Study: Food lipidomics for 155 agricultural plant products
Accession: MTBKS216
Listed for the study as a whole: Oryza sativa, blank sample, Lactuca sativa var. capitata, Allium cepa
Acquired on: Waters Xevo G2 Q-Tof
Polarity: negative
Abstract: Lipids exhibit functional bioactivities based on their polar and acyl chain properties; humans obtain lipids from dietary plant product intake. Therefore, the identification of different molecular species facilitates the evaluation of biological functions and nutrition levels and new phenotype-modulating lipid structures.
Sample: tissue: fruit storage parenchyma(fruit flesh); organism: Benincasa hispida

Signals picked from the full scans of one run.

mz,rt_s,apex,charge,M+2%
366.111,17,2.4e3,-,-
111.010,17,2.2e3,-,-
174.089,17,1.5e3,-,-
115.004,17,1.2e3,-,-
130.088,17,1.2e3,-,-
203.085,17,9.2e2,-,-
341.095,17,6.3e2,-,-
255.030,19,1.2e3,-,-
236.005,19,8.8e2,-,-
254.017,19,6.9e2,-,-
178.842,20,2.7e3,-,-
226.997,20,1.7e3,-,-
228.995,20,9.3e2,-,-
208.988,20,7.5e2,-,-
176.845,20,1.5e3,-,-
180.841,20,9.7e2,-,-
219.849,24,6.3e2,-,-
182.922,24,6.7e2,-,-
180.925,25,1.1e3,-,-
132.869,25,5.9e2,-,-
134.867,25,7.2e2,-,-
109.041,25,7.1e2,-,-
187.864,26,6.3e2,-,-
187.861,26,6.5e2,-,-
221.842,28,5.9e2,-,-
221.844,30,8.0e2,-,-
180.843,31,6.3e2,-,-
197.809,31,8.4e2,-,-
197.809,34,7.9e2,-,-
255.823,34,6.7e2,-,-
195.814,35,7.6e2,-,-
195.810,38,7.0e2,-,-
109.042,39,5.7e2,-,-
197.810,40,1.1e3,-,-
109.038,42,5.8e2,-,-
219.847,43,1.1e3,-,-
160.843,45,6.4e2,-,-
162.836,45,6.3e2,-,-
219.848,50,1.0e3,-,-
176.844,50,8.7e2,-,-
195.810,51,7.1e2,-,-
180.841,51,8.2e2,-,-
221.843,52,7.5e2,-,-
178.841,54,1.0e3,-,-
219.845,54,1.0e3,-,-
195.814,55,8.3e2,-,-
221.846,56,6.8e2,-,-
197.812,59,7.0e2,-,-
195.812,60,9.0e2,-,-
255.823,62,7.2e2,-,-
176.844,63,1.0e3,-,-
221.844,64,8.4e2,-,-
243.898,64,6.0e2,-,-
180.842,66,7.9e2,-,-
195.809,66,5.9e2,-,-
180.838,66,6.8e2,-,-
219.847,68,1.2e3,-,-
180.839,71,7.3e2,-,-
199.805,72,6.1e2,-,-
195.814,72,6.7e2,-,-
178.843,72,1.7e3,-,-
255.828,74,6.6e2,-,-
195.811,77,8.2e2,-,-
255.824,79,6.0e2,-,-
219.847,79,1.4e3,-,-
257.819,80,5.8e2,-,-
197.809,83,1.2e3,-,-
195.809,84,8.4e2,-,-
195.812,85,9.2e2,-,-
320.717,85,5.7e2,-,-
219.848,85,9.8e2,-,-
255.823,85,6.4e2,-,-
221.843,86,1.4e3,-,-
109.038,86,1.0e3,-,-
109.041,87,7.4e2,-,-
219.846,87,1.3e3,-,-
160.843,88,7.4e2,-,-
199.806,88,6.6e2,-,-
221.842,91,7.8e2,-,-
257.819,91,6.5e2,-,-
322.709,94,5.7e2,-,-
195.811,94,9.2e2,-,-
221.844,95,9.4e2,-,-
100.933,96,6.1e2,-,-
176.844,98,1.2e3,-,-
109.041,98,8.1e2,-,-
221.844,99,6.4e2,-,-
180.840,100,7.8e2,-,-
221.843,101,8.8e2,-,-
195.811,102,8.3e2,-,-
109.040,102,6.1e2,-,-
221.845,103,7.2e2,-,-
180.842,104,8.0e2,-,-
255.825,104,6.1e2,-,-
180.839,105,6.0e2,-,-
219.847,107,1.4e3,-,-
195.811,107,9.0e2,-,-
221.845,109,1.0e3,-,-
485.283,110,1.2e4,1,7
219.846,114,1.5e3,-,-
180.842,114,6.7e2,-,-
109.041,114,7.9e2,-,-
195.812,116,9.7e2,-,-
299.866,116,5.7e2,-,-
452.279,117,1.2e3,1,-
219.849,119,1.1e3,-,-
255.825,120,6.1e2,-,-
180.840,121,8.5e2,-,-
109.041,122,6.0e2,-,-
219.846,123,1.4e3,-,-
221.841,124,8.4e2,-,-
195.810,126,6.8e2,-,-
176.846,127,1.1e3,-,-
219.845,127,1.1e3,-,-
197.808,127,1.1e3,-,-
257.817,127,5.8e2,-,-
109.039,128,7.3e2,-,-
255.823,128,6.7e2,-,-
219.848,128,1.2e3,-,-
199.806,130,6.4e2,-,-
610.374,131,1.1e4,1,8
550.353,131,8.5e2,1,-
662.335,131,6.0e2,-,-
493.294,132,3.9e3,1,-
600.346,132,7.3e2,1,-
627.364,132,1.3e3,-,-
197.810,135,1.0e3,-,-
195.811,135,8.6e2,-,-
180.840,135,7.3e2,-,-
195.809,136,9.2e2,-,-
197.808,139,1.1e3,-,-
219.847,139,1.1e3,-,-
219.844,140,1.1e3,-,-
257.821,140,7.2e2,-,-
180.843,140,8.5e2,-,-
100.933,141,8.6e2,-,-
180.839,143,6.8e2,-,-
255.823,144,8.2e2,-,-
199.806,144,6.1e2,-,-
195.812,144,8.2e2,-,-
219.845,145,1.4e3,-,-
255.822,148,8.5e2,-,-
257.820,150,8.1e2,-,-
176.844,155,9.4e2,-,-
158.978,157,7.3e2,-,-
180.840,157,8.1e2,-,-
197.809,158,1.1e3,-,-
195.810,159,7.6e2,-,-
195.813,159,7.8e2,-,-
257.821,159,7.4e2,-,-
158.974,159,5.9e2,-,-
221.844,161,8.1e2,-,-
109.042,161,7.8e2,-,-
219.846,163,1.3e3,-,-
180.841,163,7.1e2,-,-
255.824,165,8.2e2,-,-
195.811,165,7.3e2,-,-
195.815,166,6.1e2,-,-
221.842,168,8.3e2,-,-
221.848,170,6.8e2,-,-
180.840,170,7.6e2,-,-
199.805,172,5.8e2,-,-
195.812,173,1.2e3,-,-
221.847,173,9.2e2,-,-
158.976,174,7.3e2,-,-
109.041,175,7.6e2,-,-
176.844,176,1.2e3,-,-
197.808,178,1.0e3,-,-
219.846,178,1.2e3,-,-
178.842,178,1.7e3,-,-
255.825,180,6.6e2,-,-
158.976,180,8.6e2,-,-
162.842,180,6.6e2,-,-
197.809,180,1.0e3,-,-
195.811,185,8.4e2,-,-
605.415,185,7.2e2,-,-
257.819,186,7.4e2,-,-
219.849,187,9.4e2,-,-
180.839,187,7.7e2,-,-
609.389,188,7.0e2,-,-
619.420,189,3.1e3,1,18
199.803,190,5.8e2,-,-
195.811,192,8.3e2,-,-
219.846,193,9.7e2,-,-
195.814,193,7.0e2,-,-
608.426,193,2.1e3,-,-
176.844,193,1.1e3,-,-
607.421,194,4.4e3,-,-
597.392,194,1.4e3,-,-
834.552,194,7.3e2,-,-
853.487,194,3.6e3,1,10
158.977,194,9.7e2,-,-
612.387,196,9.3e2,-,-
619.420,196,2.7e4,1,9
609.392,196,6.8e3,1,40
636.412,196,1.6e3,1,-
176.847,198,1.1e3,-,-
195.813,200,9.4e2,-,-
633.440,200,8.7e2,-,-
737.492,200,6.3e2,-,-
